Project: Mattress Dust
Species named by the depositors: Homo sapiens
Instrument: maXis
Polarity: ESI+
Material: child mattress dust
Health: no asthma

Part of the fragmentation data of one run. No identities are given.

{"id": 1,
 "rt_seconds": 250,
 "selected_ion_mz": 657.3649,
 "peaks": [[657.3650, 100]]}

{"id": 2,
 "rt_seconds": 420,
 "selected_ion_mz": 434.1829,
 "peaks": [[417.2726, 15], [257.0324, 14], [233.0716, 21], [203.0190, 8], [175.0432, 10], [169.0519, 9], [166.0350, 16], [154.9992, 11], [153.0332, 10], [144.0252, 10], [136.0852, 11], [135.0802, 70], [125.0959, 10], [124.9912, 10], [121.0396, 16], [120.0896, 8], [119.0856, 100], [108.0891, 10], [107.0872, 36]]}

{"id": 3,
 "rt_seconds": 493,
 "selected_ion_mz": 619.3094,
 "peaks": [[619.3077, 100], [539.3553, 3], [499.3604, 6], [142.9346, 2]]}

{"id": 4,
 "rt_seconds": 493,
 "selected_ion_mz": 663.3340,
 "peaks": [[663.3353, 100], [563.3975, 2], [561.3970, 3], [544.3873, 4], [543.3868, 5]]}

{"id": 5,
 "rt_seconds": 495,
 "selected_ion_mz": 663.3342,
 "peaks": [[663.3342, 100], [543.3846, 6]]}

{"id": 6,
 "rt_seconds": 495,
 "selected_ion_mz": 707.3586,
 "peaks": [[707.3600, 100], [606.4304, 5], [605.4090, 8], [587.4147, 5]]}

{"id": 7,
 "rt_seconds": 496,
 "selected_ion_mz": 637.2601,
 "peaks": [[637.2608, 100], [635.4290, 5], [561.3984, 28], [556.4361, 5], [551.1774, 9], [510.1703, 4], [509.1779, 7], [403.1728, 7], [371.2263, 5], [361.1571, 10], [321.1718, 7], [149.0247, 7], [129.0900, 7]]}

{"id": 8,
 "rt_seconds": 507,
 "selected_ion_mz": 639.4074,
 "peaks": [[639.4080, 100]]}

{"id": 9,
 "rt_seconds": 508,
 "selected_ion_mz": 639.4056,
 "peaks": [[639.4065, 100], [553.2936, 4]]}

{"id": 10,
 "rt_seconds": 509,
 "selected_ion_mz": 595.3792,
 "peaks": [[595.3796, 100], [509.2772, 5]]}

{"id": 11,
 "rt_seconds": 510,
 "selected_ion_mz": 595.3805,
 "peaks": [[595.3795, 100]]}

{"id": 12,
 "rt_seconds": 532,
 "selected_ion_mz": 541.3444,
 "peaks": [[541.3431, 100], [340.3161, 22], [333.1901, 6], [283.2607, 10], [177.1069, 8], [144.0744, 6], [123.1139, 5]]}
